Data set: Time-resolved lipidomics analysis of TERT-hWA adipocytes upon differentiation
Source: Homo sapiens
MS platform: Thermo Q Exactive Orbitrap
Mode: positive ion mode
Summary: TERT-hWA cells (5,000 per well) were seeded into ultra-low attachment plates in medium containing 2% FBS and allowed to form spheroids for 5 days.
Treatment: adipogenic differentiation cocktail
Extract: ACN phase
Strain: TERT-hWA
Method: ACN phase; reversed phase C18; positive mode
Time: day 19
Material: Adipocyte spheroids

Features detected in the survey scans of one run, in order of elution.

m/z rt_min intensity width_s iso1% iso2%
280.899 33.26 1.1e4 44 - -
688.684 33.26 9.7e3 41 - -
404.808 33.26 9.5e3 38 - -
610.187 33.26 7.8e3 22 - -
402.904 33.31 1.8e4 79 - -
472.795 33.31 1.3e4 57 - -
325.897 33.31 1.0e4 93 - -
354.843 33.31 9.9e3 33 - -
270.972 33.35 2.6e4 60 - -
428.797 33.35 1.3e4 87 - -
408.861 33.35 1.0e4 25 - -
482.805 33.35 9.7e3 22 - -
618.776 33.35 9.1e3 68 - -
328.115 33.35 8.5e3 35 - -
622.739 33.40 1.3e4 71 - -
351.855 33.40 1.1e4 44 - -
274.238 33.40 9.6e3 47 - -
360.201 33.40 8.2e3 27 - -
330.864 33.44 3.1e4 63 - -
442.884 33.44 1.1e4 27 - -
550.788 33.49 1.2e4 93 - -
638.703 33.49 1.1e4 52 - -
476.849 33.53 1.7e4 57 - -
497.832 33.53 8.9e3 43 - -
374.219 33.53 8.3e3 27 - -
251.941 33.53 8.2e3 30 - -
342.229 33.53 8.2e3 38 - -
379.938 33.62 1.6e4 93 - -
634.758 33.62 1.3e4 82 - -
702.745 33.62 9.8e3 46 - -
260.002 33.62 9.6e3 63 - -
257.175 33.62 8.6e3 55 - -
394.832 33.62 8.0e3 22 - -
518.752 33.67 2.0e4 73 - -
496.770 33.67 1.7e4 95 - -
578.691 33.67 1.1e4 25 - -
315.909 33.67 1.1e4 68 - -
624.733 33.67 9.7e3 60 - -
254.139 33.67 8.7e3 30 - -
314.306 33.67 7.8e3 30 - -
292.943 33.71 1.3e4 84 - -
726.631 33.71 1.2e4 84 - -
402.250 33.71 1.0e4 63 - -
316.930 33.71 9.9e3 41 - -
362.255 33.71 9.8e3 27 - -
328.151 33.71 9.4e3 44 - -
368.265 33.71 9.1e3 41 - -
355.289 33.71 8.7e3 49 - -
388.343 33.71 8.1e3 33 - -
262.202 33.71 7.8e3 19 - -
566.771 33.76 1.7e4 95 - -
307.248 33.76 1.1e4 74 - -
414.776 33.76 1.0e4 65 - -
341.862 33.76 1.0e4 49 - -
354.937 33.76 8.8e3 11 - -
416.908 33.81 1.7e4 76 - -
283.867 33.81 1.1e4 57 - -
433.820 33.81 1.0e4 76 - -
334.260 33.81 8.9e3 13 - -
338.925 33.85 1.9e4 84 - -
342.964 33.85 1.3e4 65 - -
556.708 33.85 1.2e4 60 - -
376.821 33.85 1.0e4 46 - -
397.877 33.90 1.6e4 84 - -
704.650 33.90 1.2e4 68 - -
386.255 33.90 9.7e3 55 - -
282.208 33.90 8.7e3 63 - -
498.784 33.94 1.5e4 84 - -
366.250 33.94 1.1e4 82 - -
714.720 33.94 9.9e3 35 - -
660.685 33.99 1.2e4 49 - -
418.245 33.99 9.7e3 52 - -
293.211 33.99 9.6e3 25 - -
526.768 33.99 9.5e3 57 - -
310.202 34.03 1.1e4 68 - -
280.176 34.03 1.0e4 87 - -
337.891 34.03 8.4e3 22 - -
298.187 34.03 7.5e3 22 - -
388.235 34.08 1.0e4 44 - -
255.945 34.08 8.6e3 27 - -
490.810 34.12 1.1e4 84 - -
374.218 34.12 8.5e3 16 - -
370.819 34.17 1.0e4 54 - -
600.672 34.17 9.4e3 57 - -
290.285 34.17 8.4e3 27 - -
348.203 34.21 1.2e4 84 - -
446.766 34.21 1.1e4 68 - -
514.756 34.21 1.1e4 71 - -
360.906 34.21 1.0e4 71 - -
356.244 34.21 9.9e3 54 - -
259.153 34.21 9.4e3 41 - -
270.207 34.26 1.2e4 93 - -
428.779 34.26 1.1e4 57 - -
459.818 34.26 9.0e3 27 - -
578.690 34.31 1.1e4 27 - -
696.788 34.31 1.1e4 90 - -
356.850 34.31 1.0e4 46 - -
306.264 34.31 9.6e3 30 - -
369.312 34.39 9.4e3 35 - -
338.233 34.44 1.0e4 17 - -
337.315 34.44 8.9e3 30 - -
357.913 34.44 8.6e3 46 - -
570.770 34.44 7.8e3 27 - -
582.743 34.48 1.1e4 76 - -
338.254 34.53 1.1e4 27 - -
338.218 34.53 9.0e3 49 - -
328.285 34.58 1.1e4 76 - -
453.801 34.62 1.1e4 68 - -
656.746 34.62 1.1e4 19 - -
442.870 34.62 9.4e3 22 - -
267.121 34.67 9.9e3 41 - -
402.249 34.67 9.2e3 22 - -
